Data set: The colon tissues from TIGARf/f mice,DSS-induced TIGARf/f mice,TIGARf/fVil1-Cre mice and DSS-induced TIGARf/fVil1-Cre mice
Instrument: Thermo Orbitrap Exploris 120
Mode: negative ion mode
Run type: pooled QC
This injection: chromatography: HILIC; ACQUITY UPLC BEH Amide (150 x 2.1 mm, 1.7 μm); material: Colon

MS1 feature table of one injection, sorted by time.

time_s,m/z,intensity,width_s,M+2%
81,514.3495,1.5e5,3,-
81,378.2340,1.4e5,3,-
82,176.0353,8.1e5,3,-
82,93.5011,6.3e5,2,-
82,925.5198,6.2e5,2,28
82,203.0872,3.7e5,3,-
82,93.7250,3.7e5,2,-
82,276.0514,3.4e5,3,-
82,93.6126,3.2e5,2,-
82,442.2916,2.8e5,3,-
82,93.8365,2.2e5,2,-
82,566.4424,2.1e5,1,-
82,499.3583,2.0e5,4,-
82,863.4864,2.0e5,2,-
82,260.0565,1.8e5,3,-
82,904.4927,1.8e5,2,-
82,273.1496,1.5e5,3,-
82,965.4258,1.5e5,2,-
82,151.0401,1.4e5,2,-
82,90.8344,1.2e6,2,-
82,839.4858,1.0e6,2,-
82,281.2122,7.7e5,2,-
82,134.8947,7.4e5,3,-
82,901.5193,7.3e5,2,28
82,90.9459,5.6e5,2,-
82,91.0583,5.6e5,2,-
82,505.2077,5.3e5,2,-
82,119.9761,4.6e5,4,-
82,461.3764,4.1e5,2,-
82,353.2304,3.7e5,4,-
82,476.2784,3.4e5,1,-
82,233.1546,3.4e5,4,-
82,549.3797,3.1e5,2,-
82,91.1698,2.8e5,2,-
82,508.1823,2.1e5,2,-
82,805.5023,2.0e5,2,-
82,899.5051,1.3e6,2,-
82,235.1375,9.7e5,1,-
82,559.4732,8.6e5,2,-
82,875.5053,6.0e5,2,-
82,360.2206,5.8e5,1,-
82,538.4110,5.6e5,1,-
82,250.0754,5.5e5,1,-
82,88.1677,4.9e5,2,-
82,227.1653,4.2e5,2,-
82,555.4418,3.2e5,2,-
82,248.1656,3.0e5,1,-
82,447.3612,3.0e5,2,-
82,902.4750,2.7e5,2,-
82,379.2466,2.6e5,5,-
82,789.4693,2.4e5,1,-
82,579.4398,2.2e5,1,-
82,88.2791,2.1e5,1,-
82,620.4529,1.9e5,1,-
82,897.4902,1.9e5,1,-
82,88.3916,1.7e5,1,-
82,878.4781,1.5e5,1,-
82,295.1546,1.5e5,2,-
82,915.4793,1.5e5,2,-
82,333.2071,1.2e6,1,-
82,225.1108,8.7e5,1,-
82,743.4860,6.9e5,1,-
82,188.0388,6.5e5,1,-
82,253.1081,4.5e5,1,-
82,488.3415,4.2e5,1,-
82,85.5010,3.8e5,2,-
82,745.4988,3.8e5,2,-
82,207.1390,3.1e5,2,-
82,474.3256,3.0e5,1,-
82,448.2467,2.9e5,1,-
82,283.2278,2.8e5,1,-
82,166.0146,2.7e5,5,-
82,239.1654,2.5e5,2,-
82,251.1286,2.4e5,3,-
82,789.5079,2.4e5,5,-
82,133.0506,2.3e5,2,-
82,787.4555,2.3e5,1,-
82,853.5188,2.0e5,1,-
82,169.8775,2.0e5,17,-
82,486.3189,2.0e5,2,-
82,765.5079,1.8e5,4,-
82,166.9938,1.8e5,105,-
82,181.1598,1.6e5,1,-
83,225.0076,1.2e6,2,-
83,213.1496,9.1e5,2,-
83,93.0346,9.1e5,1,-
83,206.0856,7.8e5,1,-
83,273.1344,7.0e5,1,-
83,462.3259,6.6e5,1,-
83,361.1990,6.4e5,1,-
83,460.3098,6.4e5,1,-
83,851.5056,5.6e5,1,-
83,87.0087,5.5e5,5,-
83,381.3368,5.5e5,2,-
83,203.0814,4.7e5,3,-
83,351.2148,4.1e5,2,-
83,709.5023,3.3e5,1,-
83,199.1341,3.2e5,1,-
83,245.0568,3.1e5,5,-
83,257.2123,2.8e5,2,-
83,251.1654,2.2e5,1,-
83,531.3219,2.1e5,1,-
83,283.1916,2.0e5,3,-
83,881.4962,1.8e5,1,-
83,243.1601,1.8e5,1,-
83,665.3543,1.6e5,1,-
83,311.2229,5.5e5,1,-
83,313.1811,5.2e5,1,-
83,567.3669,4.7e5,1,-
83,518.3226,4.5e5,1,-
83,597.3515,4.3e5,1,-
83,776.5232,3.3e5,1,-
83,255.1965,3.3e5,2,-
83,225.1497,3.1e5,3,-
83,185.1182,2.9e5,1,-
83,434.2962,2.8e5,1,-
83,335.2227,2.6e5,3,-
83,355.3213,2.2e5,1,-
83,353.3058,2.1e5,1,-
83,481.1631,1.6e5,2,-
83,80.9652,1.1e6,3,-
83,313.2384,9.2e5,2,-
83,321.2435,7.9e5,2,-
83,149.0609,7.7e5,1,-
83,347.2588,7.3e5,1,-
83,243.1966,5.4e5,1,-
83,267.1966,5.2e5,2,-
83,311.1504,5.2e5,1,-
83,327.2905,4.8e5,2,-
83,406.2629,4.5e5,1,-
83,241.1809,4.3e5,5,-
83,361.2381,4.1e5,1,-
83,99.0087,4.0e5,1,-
83,750.5068,3.9e5,1,-
83,804.3603,3.7e5,1,-
83,774.5054,3.5e5,1,-
83,341.2693,3.5e5,1,-
83,547.3271,3.5e5,2,-
83,263.1652,3.2e5,2,-
83,291.1603,2.8e5,1,-
83,323.2228,2.7e5,1,-
83,325.2747,2.4e5,1,-
83,265.1810,2.1e5,2,-
83,172.8303,2.1e5,8,-
83,317.2122,2.1e5,5,-
83,253.1808,2.0e5,2,-
83,332.1738,2.0e5,2,-
83,391.1734,1.9e5,1,-
83,191.1078,1.7e5,2,-
83,375.9817,1.7e5,1,-
84,277.1442,7.9e5,2,-
84,356.1707,7.8e5,1,-
84,762.5360,7.1e5,1,-
84,351.1331,6.1e5,2,-
84,190.0509,6.0e5,2,-
84,427.1970,4.5e5,2,-
84,429.3008,3.5e5,1,-
84,323.2594,3.2e5,1,-
84,790.5043,2.8e5,2,-
84,722.5038,2.7e5,1,-
84,764.5484,2.5e5,1,-
84,483.3115,2.4e5,1,-
84,475.0862,2.1e5,1,-
84,159.0564,2.0e5,1,-
84,192.1155,1.7e5,1,-
84,766.5068,1.6e5,3,-
84,587.3597,9.4e5,1,-
84,257.1394,7.6e5,2,-
84,539.1852,6.6e5,1,-
84,451.1647,6.6e5,1,-
84,391.1525,5.8e5,1,-
84,71.0139,4.2e5,4,-
84,691.3436,3.8e5,1,-
84,807.5176,3.6e5,2,-
84,460.1558,3.3e5,1,-
84,783.5182,3.2e5,2,-
84,358.1628,3.2e5,1,-
84,329.1524,2.9e5,1,-
84,409.1165,2.7e5,1,-
84,394.1267,2.7e5,1,-
84,410.1138,2.6e5,1,-
84,530.3201,2.5e5,1,-
84,168.8362,2.4e5,8,-
84,72.9931,2.3e5,3,-
84,533.1677,2.3e5,1,-
84,353.1306,2.3e5,1,-
84,473.1563,2.2e5,1,-
84,174.0231,2.2e5,2,-
84,285.1344,2.0e5,3,-
84,463.1307,1.9e5,1,-
84,393.1000,1.7e5,1,-
84,577.1349,1.6e5,1,-
84,256.0286,8.6e5,2,-
84,274.0834,4.5e5,1,-
84,621.1882,2.3e5,1,-
84,977.2144,2.2e5,1,-
84,694.3194,1.8e5,1,-
84,491.1193,1.7e5,1,-
84,335.1478,1.5e5,8,-
84,612.3177,8.7e5,2,11
